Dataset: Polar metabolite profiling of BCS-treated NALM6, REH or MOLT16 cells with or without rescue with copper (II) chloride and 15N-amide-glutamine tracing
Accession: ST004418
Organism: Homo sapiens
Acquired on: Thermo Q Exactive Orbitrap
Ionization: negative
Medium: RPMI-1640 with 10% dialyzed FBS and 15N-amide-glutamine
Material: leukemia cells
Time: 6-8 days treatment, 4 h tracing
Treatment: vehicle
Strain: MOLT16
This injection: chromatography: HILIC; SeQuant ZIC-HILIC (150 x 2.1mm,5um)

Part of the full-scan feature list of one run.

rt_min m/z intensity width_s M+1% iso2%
4.81 230.982 1.2e7 16 - -
4.81 203.996 1.1e7 16 - -
4.81 274.980 1.1e7 16 - -
4.81 135.988 1.0e7 25 - -
4.81 258.000 8.4e6 16 - -
4.81 228.979 8.2e6 16 - -
4.81 277.976 7.2e6 17 - -
4.81 226.010 5.6e6 16 - -
4.81 198.003 5.1e6 72 - -
4.81 174.003 5.0e6 16 - -
4.81 232.987 4.5e6 14 - -
4.81 164.019 4.2e6 14 - -
4.81 197.978 4.0e6 10 - -
4.84 107.993 9.3e6 16 - -
4.84 124.000 9.0e6 22 - -
4.84 178.993 7.8e6 16 - -
4.84 275.973 7.1e6 16 - -
4.84 111.996 4.8e6 14 - -
4.84 139.987 3.8e6 13 - -
4.86 395.168 4.1e6 5 - -
4.86 232.974 3.5e7 16 8 -
4.86 212.985 7.2e6 16 - -
4.86 261.974 4.2e6 14 - -
4.86 202.988 3.5e6 16 - -
4.88 257.982 3.6e9 16 - -
4.88 233.982 2.6e7 16 - -
4.89 273.977 7.7e7 16 - -
4.89 175.011 8.1e6 72 - -
4.89 171.016 7.5e6 16 - -
4.89 123.996 5.3e6 16 - -
4.89 214.996 3.5e6 23 - -
4.90 398.956 3.8e6 16 - -
4.91 229.987 3.2e8 16 - -
4.91 260.981 4.7e7 71 - -
4.91 231.983 3.1e7 16 - -
4.91 227.006 2.4e7 16 - -
4.91 234.970 4.2e6 10 - -
4.93 261.216 4.2e6 13 - -
4.93 260.992 1.8e8 3 15 9
4.93 243.990 8.3e6 6 - -
4.93 139.024 4.6e6 7 - -
4.93 230.995 4.1e6 4 - -
4.95 258.970 3.3e6 7 - -
4.98 138.987 5.8e8 75 6 -
4.98 169.993 2.0e8 77 - -
4.98 122.993 7.7e7 15 - -
4.98 205.987 2.9e7 77 12 -
4.98 213.993 2.6e7 9 - -
4.98 153.994 1.4e7 6 16 -
4.98 201.993 1.1e7 7 - -
4.98 258.088 7.5e6 4 - -
4.98 139.987 5.1e6 55 - -
4.98 138.003 4.6e6 7 - -
4.98 87.996 4.5e6 6 - -
4.98 124.988 3.3e6 9 - -
4.98 258.999 3.3e6 10 - -
5.00 259.984 3.9e8 54 11 -
5.00 275.980 7.4e7 56 - -
5.00 233.982 2.7e7 9 - -
5.01 231.983 3.1e7 9 - -
5.01 257.971 2.2e7 7 - -
5.01 258.978 1.4e7 4 - -
5.01 216.980 1.3e7 55 - -
5.01 244.974 1.2e7 9 - -
5.01 204.980 9.9e6 58 - -
5.01 395.179 5.2e6 13 - -
5.01 197.978 4.8e6 16 - -
5.01 205.975 3.8e6 23 - -
5.01 262.983 3.3e6 10 - -
5.03 87.885 2.2e7 12 - -
5.03 258.092 1.2e7 6 13 -
5.03 162.003 8.4e6 25 - -
5.03 201.003 6.3e6 56 - -
5.03 259.970 5.2e6 6 - -
5.03 394.763 4.4e6 6 - -
5.03 184.024 3.8e6 23 - -
5.03 188.985 3.5e6 7 - -
5.03 168.047 3.4e6 17 - -
5.03 175.487 3.2e6 12 - -
5.06 153.994 1.5e7 7 - -
5.06 171.989 1.2e7 58 - -
5.08 353.974 3.0e6 4 - -
5.10 394.753 6.0e6 3 - -
5.13 110.993 6.8e7 10 - -
5.13 258.004 6.3e6 10 - -
5.13 257.955 4.6e6 10 - -
5.13 229.017 3.3e6 10 - -
5.15 258.978 1.5e7 3 - -
5.15 306.967 5.4e6 22 - -
5.15 394.923 3.2e6 12 - -
5.18 200.019 3.4e7 75 - -
5.18 257.968 2.7e7 49 - -
5.18 227.006 2.4e7 49 - -
5.18 87.885 2.1e7 9 - -
5.18 245.982 1.7e7 48 - -
5.18 257.872 1.2e7 12 - -
5.18 201.993 1.1e7 46 - -
5.18 212.985 9.7e6 48 - -
5.18 258.000 9.0e6 52 - -
5.18 256.974 7.5e6 7 - -
5.18 260.969 4.1e6 10 - -
5.18 140.992 3.0e6 14 - -
5.20 153.994 1.5e7 9 - -
5.20 151.982 9.7e6 35 - -
5.20 107.993 9.4e6 55 - -
5.20 277.996 4.3e6 16 - -
5.20 243.985 3.1e6 10 - -
5.22 261.974 4.3e6 14 - -
5.22 232.974 3.5e7 48 8 -
5.22 257.960 5.3e6 12 - -
5.22 261.991 3.4e6 7 - -
5.22 258.012 3.3e6 5 - -
5.22 258.998 3.0e6 10 - -
5.24 235.978 3.0e6 16 - -
5.27 351.979 2.5e7 10 - -
5.27 258.091 1.2e7 23 15 14
5.27 274.980 1.1e7 55 - -
5.27 184.024 3.4e6 26 - -
5.27 173.008 3.4e6 12 - -
5.27 154.997 3.2e6 14 - -
5.29 242.982 2.2e7 48 - -
5.30 258.985 5.5e8 59 - -
5.30 229.987 3.4e8 59 - -
5.30 153.998 3.3e8 61 7 -
5.30 122.993 7.2e7 10 - -
5.30 184.962 4.9e6 7 - -
5.30 112.989 4.5e6 71 - -
5.30 124.988 3.7e6 12 - -
5.30 78.906 3.5e6 7 - -
5.30 178.993 3.2e6 7 - -
5.32 308.982 6.1e7 58 - -
5.32 350.976 1.8e8 10 - -
5.32 261.981 3.0e7 49 - -
5.32 199.011 2.4e7 75 - -
5.32 352.971 1.6e7 10 - -
5.32 124.996 1.5e7 56 - -
5.32 228.979 1.0e7 41 - -
5.32 301.012 8.3e6 45 - -
5.32 189.993 5.9e6 51 - -
5.32 207.983 3.9e6 14 - -
5.32 188.985 3.6e6 48 - -
5.34 278.984 4.4e6 45 - -
5.35 196.980 3.3e7 7 - -
5.35 87.885 2.5e7 10 - -
5.35 170.996 1.3e7 38 - -
5.35 151.982 1.2e7 9 - -
5.35 215.995 9.0e6 56 - -
5.35 226.009 6.5e6 46 - -
5.35 305.971 6.3e6 39 - -
5.35 185.970 5.5e6 39 - -
5.35 225.998 5.3e6 10 - -
5.35 395.008 4.4e6 32 - -
5.35 175.487 4.0e6 6 - -
5.35 202.988 3.6e6 40 - -
5.37 257.996 2.6e7 48 - -
5.37 230.982 1.2e7 50 - -
5.37 153.994 1.2e7 6 - -
5.37 307.004 5.3e6 35 - -
5.37 260.969 3.7e6 4 - -
5.37 88.107 3.0e6 16 - -
5.39 395.174 7.4e6 10 27 -
5.39 259.970 4.9e6 7 - -
5.44 243.986 4.0e6 6 - -
5.44 200.014 3.5e6 17 - -
5.46 395.169 6.3e6 11 - -
5.47 790.939 5.7e8 43 35 -
5.47 197.988 2.1e8 87 - -
5.47 350.976 1.8e8 30 14 9
5.47 307.989 9.3e7 56 - -
5.47 110.993 7.4e7 10 - -
5.47 231.990 3.7e7 49 - -
5.47 394.944 1.8e7 45 - -
5.47 154.986 1.3e7 27 - -
5.47 257.964 1.1e7 30 - -
5.47 171.016 8.7e6 49 - -
5.47 394.931 8.6e6 48 - -
5.47 87.997 7.9e6 35 - -
5.47 398.968 6.5e6 40 - -
5.47 177.980 5.3e6 45 - -
5.47 184.962 4.6e6 14 - -
5.47 258.008 4.0e6 9 - -
5.47 214.996 3.6e6 36 - -
5.47 88.107 3.0e6 13 - -
5.49 122.993 7.1e7 13 - -
5.49 793.938 3.9e7 43 - -
5.49 174.985 1.8e7 30 - -
5.49 217.987 1.5e7 58 - -
5.49 153.994 1.2e7 12 - -
5.49 199.984 9.9e6 41 - -
5.49 229.959 6.4e6 13 - -
5.51 306.986 6.9e8 58 - -
5.51 257.993 2.4e7 30 14 -
5.51 151.982 1.1e7 32 - -
5.51 308.991 9.7e6 48 - -
5.51 98.743 6.4e6 55 - -
5.51 261.974 4.6e6 16 - -
5.51 232.987 3.9e6 13 - -
5.51 260.969 3.6e6 7 - -
5.51 154.998 3.4e6 20 - -
5.54 394.965 3.0e9 54 16 -
